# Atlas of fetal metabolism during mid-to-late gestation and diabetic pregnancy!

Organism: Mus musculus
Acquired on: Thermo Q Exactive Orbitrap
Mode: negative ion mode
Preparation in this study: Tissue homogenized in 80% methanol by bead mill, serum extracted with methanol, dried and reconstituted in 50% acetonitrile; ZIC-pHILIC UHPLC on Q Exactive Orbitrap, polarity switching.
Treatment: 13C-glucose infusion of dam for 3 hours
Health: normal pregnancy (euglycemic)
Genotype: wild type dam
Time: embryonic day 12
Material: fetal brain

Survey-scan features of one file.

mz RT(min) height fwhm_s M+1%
182.898 2.96 5.9e4 19 -
119.070 2.96 4.3e4 29 -
252.086 2.96 3.9e4 48 -
230.138 2.96 3.8e4 45 -
236.172 2.96 1.6e4 76 -
145.013 2.96 1.4e4 42 -
121.015 3.01 2.0e5 57 -
136.998 3.01 1.5e5 19 -
227.066 3.01 1.0e5 32 21
255.087 3.01 4.7e4 45 -
197.962 3.01 4.4e4 25 -
290.062 3.01 3.4e4 32 -
290.028 3.01 3.3e4 118 -
184.953 3.01 2.6e4 57 -
213.011 3.01 2.5e4 38 -
263.043 3.01 2.3e4 25 -
158.044 3.01 1.9e4 103 -
100.039 3.01 1.5e4 70 -
230.076 3.01 1.4e4 13 -
249.048 3.01 1.2e4 19 -
165.077 3.01 1.1e4 26 -
204.065 3.06 2.2e5 32 12
182.956 3.06 9.0e4 96 -
292.139 3.06 4.1e4 45 -
218.093 3.06 2.4e4 48 -
232.145 3.06 1.9e4 41 -
436.112 3.06 1.8e4 29 -
238.086 3.06 1.5e4 29 -
171.076 3.06 1.4e4 76 -
119.975 3.06 1.4e4 16 -
141.018 3.06 1.1e4 45 -
446.176 3.12 6.2e4 32 34
186.039 3.12 4.2e4 38 -
162.067 3.12 2.8e4 83 -
353.101 3.12 2.2e4 32 -
166.080 3.12 2.2e4 32 -
197.956 3.12 2.2e4 205 -
185.008 3.12 1.8e4 19 -
149.045 3.12 1.8e4 26 -
255.096 3.12 1.5e4 41 -
